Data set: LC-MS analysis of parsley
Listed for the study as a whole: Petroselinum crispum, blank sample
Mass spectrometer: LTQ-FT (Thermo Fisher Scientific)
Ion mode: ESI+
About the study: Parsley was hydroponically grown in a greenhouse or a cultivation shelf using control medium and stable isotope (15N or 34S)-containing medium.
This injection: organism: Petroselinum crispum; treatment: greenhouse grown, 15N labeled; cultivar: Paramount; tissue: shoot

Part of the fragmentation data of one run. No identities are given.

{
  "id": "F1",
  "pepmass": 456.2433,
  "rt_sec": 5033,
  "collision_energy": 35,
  "peaks": [[292.2183,100],[438.0869,84],[291.2227,64],[314.2953,54],[410.3277,7],[394.0587,6],[186.9039,4],[284.3184,3],[188.0573,3],[354.2036,3]]
}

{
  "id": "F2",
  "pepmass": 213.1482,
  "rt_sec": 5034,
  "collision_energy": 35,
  "peaks": [[181.0639,100],[195.1116,3]]
}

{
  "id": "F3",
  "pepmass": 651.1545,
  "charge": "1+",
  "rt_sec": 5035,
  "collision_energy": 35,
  "peaks": [[271.0414,100],[272.0657,100],[520.2014,93],[509.3745,82],[519.3565,34],[510.4299,22],[566.0794,13],[633.3787,8],[434.1924,7],[592.4321,6]]
}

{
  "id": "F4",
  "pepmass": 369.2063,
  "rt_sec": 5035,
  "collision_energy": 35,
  "peaks": [[351.1603,100],[165.0650,74],[219.2559,32],[229.1523,24],[191.1094,17],[267.2518,14],[323.1470,13],[340.7649,13],[313.1714,12],[256.9374,12]]
}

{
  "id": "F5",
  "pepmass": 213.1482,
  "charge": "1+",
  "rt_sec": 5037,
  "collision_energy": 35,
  "peaks": [[181.0873,100],[195.1228,2]]
}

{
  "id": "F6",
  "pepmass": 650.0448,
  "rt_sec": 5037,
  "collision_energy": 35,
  "peaks": [[631.4166,100],[561.2346,37],[617.2123,33],[487.5129,28],[395.3157,28],[632.4906,26],[313.2111,22],[613.3840,21],[605.2516,20],[509.2386,15]]
}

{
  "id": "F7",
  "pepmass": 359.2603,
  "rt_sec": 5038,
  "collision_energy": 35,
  "peaks": [[340.3741,100],[341.3188,71],[313.9753,8],[105.8880,5],[264.9781,4],[296.3511,3],[260.7271,3],[323.3795,3],[299.1791,2],[207.1605,2]]
}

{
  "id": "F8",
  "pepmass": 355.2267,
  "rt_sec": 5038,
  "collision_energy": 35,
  "peaks": [[337.2473,100],[149.0871,89],[257.1947,45],[191.1121,14],[314.1656,12],[313.2640,11],[326.4019,8],[299.2018,8],[205.1118,7],[327.3376,7]]
}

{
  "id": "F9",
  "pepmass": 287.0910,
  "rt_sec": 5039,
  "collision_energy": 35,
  "peaks": [[203.1030,100],[202.1143,9],[200.9956,6],[269.1958,3],[215.0949,3],[268.2878,2],[255.2492,2]]
}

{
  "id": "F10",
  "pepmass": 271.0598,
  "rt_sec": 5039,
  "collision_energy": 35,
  "peaks": [[202.9973,100],[253.2361,59],[153.0137,49],[229.0609,38],[211.1561,14],[225.0431,11],[230.1001,10],[226.8692,10],[163.1735,9],[118.9861,8]]
}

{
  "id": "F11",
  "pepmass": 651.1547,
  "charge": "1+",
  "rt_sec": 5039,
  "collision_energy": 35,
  "peaks": [[271.0680,100],[520.0674,91],[272.0599,91],[509.2527,82],[519.0635,29],[510.3987,28],[566.1810,12],[633.4259,11],[591.3297,6],[327.3345,5]]
}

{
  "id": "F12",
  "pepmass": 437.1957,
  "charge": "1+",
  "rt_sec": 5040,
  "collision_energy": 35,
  "peaks": [[305.0629,100],[203.0568,54],[287.0599,42],[419.3496,25],[335.2391,19],[353.1876,13],[418.2882,12],[379.2961,11],[275.2096,9],[303.1165,7]]
}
